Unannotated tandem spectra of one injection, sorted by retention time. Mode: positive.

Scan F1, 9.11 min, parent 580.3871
580.3920(1.00) 310.3089(0.18) 267.1755(0.16) 117.0886(0.12) 227.1997(0.10) 244.1564(0.10) 559.4637(0.09) 233.1682(0.09) 578.4131(0.09) 282.2734(0.09)
255.2257(0.08) 577.5102(0.08) 200.1422(0.08) 115.0192(0.08) 563.5428(0.08) 577.5687(0.08) 175.1367(0.07) 468.3877(0.07) 212.2082(0.07) 284.3039(0.07)
566.3818(0.07) 578.4849(0.07) 258.1694(0.07) 563.3930(0.07) 571.3915(0.07) 205.0912(0.06) 337.2726(0.06) 416.1949(0.06)

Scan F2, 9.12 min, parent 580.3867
580.3898(1.00) 227.1997(0.16) 255.2307(0.15) 577.3863(0.12) 117.0907(0.09) 277.2152(0.09) 177.1209(0.07) 429.3003(0.07) 256.2367(0.06) 302.2052(0.06)
560.4905(0.06) 461.4076(0.06) 186.1280(0.06) 225.1564(0.06) 244.1717(0.06) 75.0443(0.06) 578.4399(0.06) 407.3481(0.05) 310.3304(0.05) 174.1433(0.05)
302.1872(0.05) 367.8063(0.05) 494.3254(0.05) 99.0379(0.05) 247.8287(0.05) 273.1691(0.05) 273.1946(0.05) 359.2410(0.05)

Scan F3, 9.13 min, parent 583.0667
580.3815(1.00) 580.8896(0.73) 117.0895(0.18) 581.3921(0.18) 296.2661(0.17) 233.1711(0.17) 87.0431(0.15) 581.4337(0.15) 580.5082(0.14) 557.9947(0.12)
580.5582(0.11) 390.2665(0.11) 215.1509(0.10) 140.1444(0.10) 175.1369(0.10) 447.3120(0.10) 578.8758(0.10) 160.1197(0.09) 228.2016(0.09) 283.2722(0.09)
438.3575(0.09) 536.5214(0.09) 190.8971(0.08) 264.2711(0.08) 342.7174(0.08) 413.9853(0.08) 99.0813(0.08) 297.2812(0.08)

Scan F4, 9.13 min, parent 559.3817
559.3773(1.00) 124.0857(0.60) 125.0902(0.20) 117.0873(0.20) 209.2354(0.14) 480.2297(0.14) 255.2328(0.13) 303.2656(0.13) 157.1215(0.12) 456.3154(0.12)
541.2750(0.11) 357.2727(0.11) 441.2687(0.11) 175.1346(0.11) 174.1379(0.09) 193.1664(0.09) 543.3789(0.09) 165.0922(0.08) 541.5067(0.08) 179.0090(0.08)
557.2908(0.08) 557.5668(0.08) 87.0438(0.07) 557.3752(0.07) 98.9843(0.07) 233.1987(0.07) 264.2627(0.07) 267.2634(0.07)

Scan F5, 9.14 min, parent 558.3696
558.3757(1.00) 124.0874(0.41) 87.0458(0.35) 255.2322(0.25) 227.2158(0.23) 227.2021(0.20) 520.1757(0.19) 308.8363(0.18) 539.0940(0.17) 183.1759(0.16)
543.4955(0.16) 220.8973(0.15) 262.2522(0.15) 555.4329(0.15) 277.2245(0.15) 299.0586(0.15) 261.2565(0.15) 109.0998(0.14) 214.0844(0.14) 303.2260(0.14)
357.2713(0.14) 556.4432(0.14) 468.4763(0.13) 491.5182(0.12) 497.3852(0.12) 515.3289(0.12) 377.3224(0.12) 358.2690(0.11)

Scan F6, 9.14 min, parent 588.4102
586.4122(1.00) 117.0920(0.82) 87.0445(0.52) 504.7630(0.52) 233.1795(0.51) 310.3034(0.48) 400.2828(0.45) 101.0568(0.44) 175.1301(0.41) 230.1591(0.41)
244.1680(0.40) 287.9602(0.37) 374.9752(0.37) 534.2028(0.36) 585.3953(0.36) 558.0219(0.34) 148.0503(0.33) 254.9378(0.33) 282.2834(0.33) 369.1642(0.33)
265.9158(0.32) 269.7021(0.32) 349.2527(0.32) 291.1042(0.31) 349.2793(0.31) 585.0513(0.31) 99.0768(0.30) 284.8220(0.30)

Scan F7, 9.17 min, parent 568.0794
310.3107(1.00) 282.2788(0.98) 565.5676(0.78) 566.5674(0.43) 311.3140(0.25) 309.3255(0.21) 283.2834(0.19) 299.3018(0.16) 117.0896(0.16) 327.3401(0.16)
281.2946(0.14) 175.1304(0.11) 233.1732(0.10) 565.4944(0.06) 312.3221(0.06) 328.3358(0.05) 565.3449(0.05) 300.3124(0.04) 282.2046(0.04) 108.0852(0.04)
87.0428(0.03) 301.3107(0.03) 284.2822(0.03) 113.1355(0.03) 427.2965(0.03) 508.5454(0.02) 86.0987(0.02) 189.0563(0.02)

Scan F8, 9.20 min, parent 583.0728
581.4427(1.00) 186.1235(0.96) 244.1685(0.86) 200.1253(0.67) 282.2829(0.66) 580.3856(0.62) 400.2798(0.53) 81.0331(0.50) 255.1426(0.47) 575.8901(0.47)
137.1322(0.46) 580.9053(0.46) 117.0907(0.44) 215.1433(0.41) 267.1775(0.41) 228.8128(0.40) 244.1417(0.39) 564.5507(0.38) 95.0855(0.37) 313.2109(0.37)
371.2421(0.37) 340.2299(0.36) 466.0086(0.35) 437.2676(0.33) 279.2721(0.32) 302.2151(0.32) 569.3884(0.32) 125.0955(0.31)

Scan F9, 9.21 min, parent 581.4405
581.4322(1.00) 117.0928(0.55) 579.5508(0.40) 215.1416(0.17) 331.2342(0.17) 175.1368(0.16) 244.1589(0.16) 259.8600(0.16) 344.1588(0.14) 186.1291(0.14)
299.2965(0.14) 310.3109(0.13) 200.1199(0.13) 579.2521(0.13) 89.0589(0.12) 301.2019(0.12) 413.9916(0.12) 233.1740(0.11) 537.5311(0.11) 87.9795(0.11)
146.1138(0.11) 569.9328(0.11) 303.2140(0.10) 535.2658(0.10) 553.1589(0.10) 115.0787(0.10) 525.3613(0.10) 204.1499(0.10)

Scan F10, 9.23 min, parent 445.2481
443.3355(1.00) 399.2274(0.31) 393.8877(0.27) 208.2108(0.24) 398.1137(0.24) 399.2075(0.24) 227.1261(0.22) 152.0933(0.21) 165.0943(0.21) 178.1151(0.19)
263.1603(0.19) 373.2787(0.19) 442.3254(0.18) 429.0822(0.17) 439.3902(0.16) 149.1282(0.15) 225.0460(0.15) 429.2445(0.15) 397.1801(0.14) 184.0619(0.11)

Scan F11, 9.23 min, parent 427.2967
187.1099(1.00) 275.1951(1.00) 165.0875(0.90) 151.0632(0.83) 398.3196(0.80) 191.0711(0.73) 167.0701(0.67) 265.0883(0.67) 401.0739(0.67) 83.0890(0.63)
425.2982(0.63) 193.0873(0.53) 393.2931(0.53)

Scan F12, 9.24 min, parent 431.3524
431.3554(1.00) 98.9841(0.79) 167.0691(0.46) 429.2769(0.15) 207.1013(0.15) 151.0761(0.13) 267.1727(0.10) 168.0741(0.08) 415.2465(0.07) 165.0859(0.07)
165.1618(0.07) 291.2025(0.07) 429.3328(0.06) 203.1028(0.06) 165.0512(0.05) 116.9935(0.05) 181.0888(0.05) 193.0819(0.05) 309.2047(0.04) 151.1515(0.04)
152.0836(0.04) 413.3357(0.04) 221.1200(0.04) 327.2728(0.04) 179.0679(0.04) 187.1381(0.04) 193.1229(0.04) 249.1945(0.04)

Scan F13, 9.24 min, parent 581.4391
581.4426(1.00) 579.2578(0.10) 282.2744(0.07) 283.2906(0.07) 579.5665(0.07) 123.1179(0.06) 173.1195(0.06) 117.0932(0.06) 309.3418(0.06) 175.1312(0.06)
81.0304(0.05) 243.1539(0.05) 331.2217(0.05) 341.3372(0.05) 165.1070(0.05) 410.0996(0.05) 496.8329(0.05) 516.2749(0.05) 310.3319(0.04) 388.7597(0.04)
235.1616(0.04) 341.2118(0.04) 572.6838(0.04) 578.3926(0.04) 391.1745(0.04) 331.7211(0.04) 331.1964(0.03) 419.3545(0.03)

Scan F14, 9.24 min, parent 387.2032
387.2017(1.00) 341.2008(0.28) 385.2560(0.24) 171.1645(0.14) 190.9010(0.10) 242.8516(0.09) 167.0470(0.09) 249.0574(0.09) 151.0587(0.08) 133.0633(0.06)

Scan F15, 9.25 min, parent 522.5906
190.8995(1.00) 311.3070(0.37) 223.0663(0.27) 520.2735(0.24) 99.0814(0.23) 240.2721(0.22) 480.3307(0.20) 479.3265(0.19) 191.9028(0.14) 268.2932(0.14)
357.0496(0.13) 270.3169(0.13) 358.9301(0.13) 478.0238(0.13) 519.9023(0.13) 264.2634(0.12) 519.2473(0.12) 519.3068(0.12) 509.3750(0.11) 301.0528(0.10)
520.5863(0.10)

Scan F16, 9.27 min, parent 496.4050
494.5677(1.00) 98.9833(0.39) 457.3415(0.08) 187.0366(0.07) 453.3268(0.07) 493.3157(0.07) 203.1257(0.06) 435.3704(0.05) 239.1748(0.05) 467.3590(0.05)
189.1245(0.05) 267.1689(0.05) 285.2376(0.04) 116.9886(0.04) 283.2658(0.03) 87.0307(0.03) 242.2850(0.03) 493.5201(0.03) 145.0828(0.03) 118.9957(0.03)
167.1750(0.03) 196.1013(0.03) 269.2894(0.03) 437.2137(0.03) 358.3168(0.03) 183.7920(0.03) 157.1258(0.03) 205.1059(0.03)

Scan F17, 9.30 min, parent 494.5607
98.9840(1.00) 435.3662(0.66) 187.0387(0.15) 116.9941(0.12) 120.0676(0.11) 437.3626(0.11) 204.1322(0.10) 285.1783(0.10) 428.9509(0.10) 492.8327(0.10)
203.1293(0.09) 381.3344(0.09) 445.2767(0.09) 270.3169(0.09) 478.5010(0.09) 453.3314(0.09) 183.2087(0.08) 295.1869(0.08) 152.0760(0.07) 365.1628(0.07)
436.3584(0.07) 379.0684(0.07) 489.3159(0.07) 492.5180(0.07) 177.1133(0.06) 85.1035(0.06) 198.1830(0.06) 242.2837(0.06)

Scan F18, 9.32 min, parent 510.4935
508.5386(1.00) 492.4776(0.71) 236.2356(0.48) 264.2678(0.40) 493.4825(0.35) 256.2591(0.33) 508.3367(0.20) 254.2542(0.18) 265.2824(0.16) 507.3421(0.16)
205.1078(0.15) 285.2905(0.11) 98.9854(0.11) 508.2996(0.10) 268.8446(0.10) 462.4731(0.10) 224.2324(0.10) 282.2803(0.10) 490.4307(0.10) 508.4503(0.10)
494.4781(0.09) 183.1730(0.09) 252.2630(0.08) 504.8392(0.08) 333.1092(0.08) 507.5765(0.08) 299.1822(0.07) 474.4767(0.07)

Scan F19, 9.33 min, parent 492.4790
98.9840(1.00) 267.1749(0.60) 435.3531(0.40) 453.3398(0.32) 282.2798(0.23) 490.3356(0.22) 257.2625(0.22) 209.1136(0.21) 363.3552(0.19) 416.1544(0.19)
489.3088(0.19) 224.2387(0.18) 281.0540(0.17) 428.7752(0.16) 405.1879(0.15) 116.9912(0.14) 219.7972(0.14) 324.1059(0.14) 121.0995(0.13) 451.8313(0.13)
430.0838(0.12) 83.0666(0.11) 254.2456(0.11) 479.5211(0.11) 264.2718(0.10) 457.4267(0.10)

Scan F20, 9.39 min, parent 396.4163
396.4191(1.00) 335.2318(0.07) 295.1813(0.07) 147.1130(0.06) 394.3100(0.06) 305.1661(0.05)

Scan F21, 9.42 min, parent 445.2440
445.2401(1.00) 443.2997(0.33) 443.3264(0.28) 399.2313(0.15) 443.2597(0.08) 443.3752(0.08) 371.2311(0.06) 279.2316(0.06) 117.0936(0.05) 386.2372(0.05)
161.0773(0.05) 341.1941(0.04) 443.2164(0.03)

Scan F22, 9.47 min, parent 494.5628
494.5636(1.00) 98.9829(0.44) 435.3556(0.26) 267.1678(0.23) 371.0194(0.09) 435.2596(0.09) 116.9952(0.09) 441.2199(0.08) 475.4013(0.07) 284.7983(0.07)
464.3848(0.07) 256.2637(0.06) 270.9893(0.06) 226.8963(0.06) 363.1768(0.06) 203.1142(0.05) 255.2292(0.05) 448.2858(0.05) 364.8281(0.05) 175.1454(0.05)
274.2090(0.05) 434.0926(0.05) 439.0131(0.05) 457.3176(0.05) 89.0607(0.05) 271.1396(0.05) 492.5442(0.05) 162.9039(0.04)

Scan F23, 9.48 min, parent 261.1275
213.0883(1.00) 203.1853(0.97) 137.0596(0.59) 229.1459(0.57) 231.0211(0.43)

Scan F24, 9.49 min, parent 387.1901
385.2499(1.00) 341.1893(0.47) 177.1036(0.45) 342.2010(0.44) 371.2252(0.43) 110.0692(0.40) 83.0897(0.34) 225.0442(0.28) 340.2640(0.28) 133.0858(0.27)
325.0860(0.26) 263.1077(0.25) 385.3462(0.23) 285.1403(0.22) 320.0257(0.22) 194.9980(0.18)

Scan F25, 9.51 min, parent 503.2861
503.2846(1.00) 500.3494(0.13) 132.0763(0.12) 333.1220(0.10) 163.1417(0.09) 421.6948(0.07) 377.1383(0.07) 294.2864(0.06) 457.2714(0.06) 252.2306(0.06)
399.2349(0.06) 460.2710(0.06) 474.2654(0.06) 485.3429(0.06) 283.1479(0.06) 443.0253(0.06) 231.7796(0.06) 501.3354(0.05)

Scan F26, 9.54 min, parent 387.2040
385.2575(1.00) 316.2446(0.32) 341.1952(0.32) 371.2291(0.25) 284.1565(0.14) 283.1788(0.12) 315.3110(0.10) 298.0772(0.09) 287.0778(0.08) 373.7148(0.08)
216.9393(0.07)

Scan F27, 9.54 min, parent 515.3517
515.3567(1.00) 494.5002(0.24) 208.9191(0.12) 512.5092(0.12) 256.2677(0.11) 133.0927(0.11) 256.2263(0.11) 469.3173(0.10) 190.9037(0.10) 334.8157(0.10)
477.8307(0.09) 149.0453(0.09) 489.7452(0.09) 513.4991(0.09) 83.0589(0.08) 326.2546(0.08) 493.0180(0.08) 302.3094(0.08) 354.1832(0.08) 495.4996(0.08)
513.0393(0.08) 89.0591(0.07) 103.0407(0.07) 165.0899(0.07) 392.1908(0.07) 205.1003(0.07) 236.0945(0.07) 298.1244(0.07)

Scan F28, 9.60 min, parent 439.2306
98.9854(1.00) 437.2264(0.17) 439.2341(0.15) 117.0928(0.13) 87.0430(0.11) 423.3320(0.09) 100.9937(0.09) 116.9910(0.08) 421.3574(0.06) 319.1967(0.06)
323.1595(0.05) 269.1792(0.04) 144.1596(0.04)

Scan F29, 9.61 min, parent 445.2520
443.3385(1.00) 195.0866(0.21) 138.0618(0.19) 89.0607(0.16) 107.9650(0.16) 334.1949(0.16) 99.0449(0.15) 264.2398(0.15) 182.9694(0.14) 149.0458(0.13)
399.2379(0.13) 403.2249(0.13) 443.0088(0.11) 387.1973(0.11)

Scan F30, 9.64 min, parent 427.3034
427.3055(1.00) 385.7403(0.12) 90.9780(0.09) 201.0998(0.09) 424.4446(0.06) 205.1219(0.06) 386.9576(0.06) 367.3579(0.05) 425.3604(0.05) 407.2979(0.04)
365.1905(0.04) 425.2560(0.04)

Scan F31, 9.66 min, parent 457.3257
455.3848(1.00) 411.2820(0.96) 368.3105(0.55) 409.6508(0.47) 399.2830(0.45) 298.8874(0.43)

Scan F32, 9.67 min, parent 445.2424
445.2431(1.00) 443.3396(0.49) 443.3003(0.36) 399.2390(0.13) 284.2051(0.07) 384.8949(0.07) 165.0848(0.05) 242.7755(0.05) 307.2662(0.05) 381.0036(0.05)
343.0027(0.04) 275.8874(0.04) 278.9124(0.04) 197.2274(0.04) 429.0798(0.04) 443.2066(0.04)

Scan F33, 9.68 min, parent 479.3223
479.3236(1.00) 98.9851(0.61) 311.1348(0.16) 267.1689(0.15) 172.0128(0.11) 98.9573(0.09) 311.2130(0.08) 283.2612(0.07) 436.3701(0.07) 477.5016(0.07)
80.9720(0.06) 279.1551(0.06) 477.3423(0.06) 124.9379(0.05) 196.9720(0.05) 358.2003(0.05) 253.1199(0.05) 435.3524(0.04)

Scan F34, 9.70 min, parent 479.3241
479.3235(1.00) 98.9843(0.30) 89.0581(0.11) 124.9378(0.10) 365.1861(0.10) 476.2745(0.09) 477.4575(0.08) 311.1357(0.08) 365.2592(0.07) 135.0056(0.07)
115.0808(0.07) 243.2301(0.07) 348.8846(0.07) 127.1107(0.07) 148.9390(0.07) 172.0137(0.07) 257.2624(0.07) 436.9950(0.06) 218.1119(0.06) 212.2379(0.06)
267.1696(0.06) 477.2809(0.06) 82.9439(0.05) 435.3505(0.05) 284.2936(0.05) 311.1058(0.04) 440.3195(0.04) 461.2864(0.04)

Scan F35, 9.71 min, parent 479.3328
98.9823(1.00) 267.1734(0.30) 435.3599(0.23) 179.0763(0.21) 311.1304(0.16) 477.1867(0.12) 87.0443(0.11) 329.1180(0.11) 268.1757(0.10) 436.3648(0.09)
327.3233(0.09) 106.9252(0.08) 124.9350(0.08) 393.2141(0.08) 465.3922(0.07) 239.1482(0.07) 463.3472(0.07) 476.1547(0.07) 109.0977(0.07)

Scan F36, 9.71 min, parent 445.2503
443.3164(1.00) 167.0661(0.39) 443.2535(0.26) 399.2026(0.23) 158.9483(0.16) 381.0116(0.16) 442.3959(0.16) 341.1960(0.15) 441.3823(0.15) 400.2384(0.13)

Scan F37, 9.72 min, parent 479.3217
479.3218(1.00) 98.9831(0.62) 311.1389(0.15) 192.8941(0.10) 421.2366(0.10) 391.1780(0.09) 417.2120(0.09) 435.3686(0.08) 195.1181(0.08) 116.9884(0.08)
155.0009(0.08) 476.4179(0.08) 437.0009(0.07) 312.1357(0.06) 256.2942(0.06) 329.1513(0.06) 361.1561(0.05) 146.9097(0.05) 124.9343(0.05)

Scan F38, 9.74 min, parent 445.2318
443.3266(1.00) 103.0413(0.39) 399.2368(0.35) 315.9742(0.33) 244.0954(0.27) 428.3144(0.22) 341.1988(0.20) 182.1526(0.19) 217.0835(0.19) 368.1106(0.16)
443.4709(0.16) 400.2361(0.15) 297.1673(0.14)

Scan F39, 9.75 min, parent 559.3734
515.3303(1.00) 87.0442(0.78) 124.0851(0.71) 557.3635(0.68) 457.2812(0.47) 298.1339(0.45) 458.2819(0.41) 556.3574(0.41) 517.2566(0.35) 493.2352(0.33)
331.1718(0.32) 203.1874(0.31) 277.0735(0.31) 457.0025(0.31) 142.9355(0.29) 539.3499(0.29) 233.1748(0.28) 539.4457(0.28) 158.9656(0.27) 557.4479(0.27)
125.0908(0.24) 273.2664(0.24) 311.3130(0.24) 344.7560(0.24) 557.3110(0.22) 556.4086(0.21)

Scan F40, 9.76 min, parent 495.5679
495.5629(1.00) 98.9847(0.47) 493.2268(0.19) 453.2968(0.16) 435.3631(0.15) 87.0431(0.13) 457.3374(0.13) 242.2849(0.12) 203.1203(0.12) 436.3837(0.12)
458.3697(0.11) 270.3211(0.11) 207.8937(0.10) 90.9765(0.09) 100.9787(0.09) 337.8132(0.09) 283.8194(0.09) 408.7814(0.09) 158.9641(0.08) 472.3062(0.08)
285.1741(0.07) 336.8074(0.07) 382.7954(0.07) 438.4924(0.07) 116.9950(0.07) 381.7988(0.07) 454.9954(0.07) 475.4077(0.07)

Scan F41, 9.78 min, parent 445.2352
443.3362(1.00) 443.3021(0.80) 399.2447(0.32) 137.0782(0.22) 353.2400(0.22) 443.2055(0.22) 342.1952(0.19) 341.1889(0.19) 277.9078(0.17) 428.3273(0.17)
333.2415(0.16) 275.8613(0.15) 377.2264(0.14) 400.2381(0.14) 359.0288(0.13) 426.2540(0.12)

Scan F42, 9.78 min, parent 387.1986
387.2006(1.00) 385.2458(0.41) 341.1877(0.18) 283.1484(0.15) 223.0572(0.08) 266.2127(0.08) 89.0620(0.07) 102.0541(0.06) 144.0423(0.06) 385.2839(0.06)

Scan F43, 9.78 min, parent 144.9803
121.9664(1.00) 144.9819(0.38) 131.9619(0.10) 118.9696(0.07) 119.9831(0.06) 117.9771(0.05)

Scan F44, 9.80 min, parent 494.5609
494.5637(1.00) 98.9860(0.24) 267.1765(0.08) 435.3649(0.08) 457.3450(0.07) 208.9863(0.06) 489.8043(0.06) 85.0968(0.05) 427.1697(0.05) 492.4551(0.04)
108.0427(0.04) 436.2154(0.04) 378.9324(0.04) 87.0398(0.03) 167.1861(0.03) 283.2564(0.03) 302.8189(0.03) 272.7953(0.03) 435.2210(0.03) 188.1062(0.03)
492.5340(0.03) 436.3769(0.03) 203.1293(0.03)

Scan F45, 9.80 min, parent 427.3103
371.3855(1.00) 251.7383(0.82) 258.9932(0.73) 425.2966(0.73) 364.2048(0.70) 153.1644(0.62) 242.8446(0.62) 425.1727(0.62) 281.0738(0.50) 301.2831(0.50)
425.4385(0.43)

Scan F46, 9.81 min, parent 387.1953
387.1951(1.00) 341.1805(0.16) 385.2532(0.13) 330.3345(0.10) 196.0022(0.08) 271.1620(0.08) 344.1176(0.07) 184.8921(0.07) 325.1798(0.06) 325.0436(0.05)
384.9673(0.05)

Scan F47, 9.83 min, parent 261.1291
261.1315(1.00) 246.0445(0.12) 234.0846(0.08) 231.0285(0.07) 158.1570(0.07) 245.1487(0.05)

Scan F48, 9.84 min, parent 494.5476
435.3613(1.00) 98.9875(0.81) 446.1995(0.61) 492.5074(0.59) 437.1924(0.55) 489.7939(0.54) 116.9970(0.48) 195.0876(0.48) 271.2973(0.46) 270.2909(0.43)
363.7979(0.43) 242.2836(0.42) 267.1666(0.41) 492.3076(0.41) 453.3367(0.36) 490.7959(0.36) 268.2914(0.35) 488.5929(0.35) 375.7804(0.32) 491.8168(0.32)
492.7830(0.32) 137.9413(0.30) 326.8818(0.29) 336.8028(0.28) 374.7638(0.26) 439.5069(0.26) 447.1617(0.26) 453.2953(0.25)

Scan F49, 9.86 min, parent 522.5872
522.5944(1.00) 479.3215(0.07) 190.9021(0.05) 480.3328(0.05) 264.2678(0.03) 505.3013(0.03) 161.0652(0.03) 520.4965(0.03) 268.3026(0.03) 481.3150(0.02)
356.2761(0.02) 270.3112(0.02) 312.1692(0.02) 347.9743(0.02) 231.9236(0.02) 292.1900(0.02) 520.3280(0.02) 249.1839(0.02) 435.2075(0.02) 520.4462(0.02)
517.8184(0.02) 227.2059(0.02) 281.6945(0.02) 133.0891(0.02) 479.2457(0.02)

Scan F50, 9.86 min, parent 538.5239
264.2678(1.00) 520.5033(0.79) 282.2813(0.36) 521.5125(0.33) 489.8067(0.21) 252.2633(0.20) 371.1069(0.18) 479.3202(0.18) 256.2570(0.14) 299.3055(0.13)
417.2311(0.13) 256.1675(0.11) 157.1029(0.10) 342.1813(0.10) 503.4902(0.10) 536.6121(0.10) 265.2766(0.09) 281.8593(0.09) 477.2615(0.09) 284.8216(0.09)
338.8092(0.09) 377.8147(0.08) 283.2816(0.08) 99.1146(0.07) 132.1000(0.07) 355.0389(0.07) 497.2885(0.07) 224.1555(0.07)

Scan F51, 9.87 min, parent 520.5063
264.2664(1.00) 479.3193(0.71) 520.5021(0.68) 480.3260(0.49) 517.3576(0.44) 517.3177(0.34) 87.0480(0.32) 282.2800(0.30) 293.0061(0.29) 518.3328(0.29)
249.1545(0.27) 283.2363(0.25) 201.8565(0.21) 266.2751(0.21) 264.2274(0.20) 311.1201(0.20) 251.0542(0.19) 396.4776(0.19) 497.3291(0.19) 506.5669(0.19)
517.2532(0.19) 443.2623(0.18) 450.4505(0.18) 505.4296(0.18) 381.1666(0.17) 517.4708(0.17) 328.8511(0.15)

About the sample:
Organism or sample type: Homo sapiens
MS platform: maXis
Study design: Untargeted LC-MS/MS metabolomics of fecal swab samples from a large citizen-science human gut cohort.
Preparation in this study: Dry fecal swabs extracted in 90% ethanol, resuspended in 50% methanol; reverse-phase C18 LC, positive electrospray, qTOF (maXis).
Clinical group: healthy
Extract: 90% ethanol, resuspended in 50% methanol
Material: feces
Dataset: AmericanGut3K dataset
Keywords: Fecal
Accession: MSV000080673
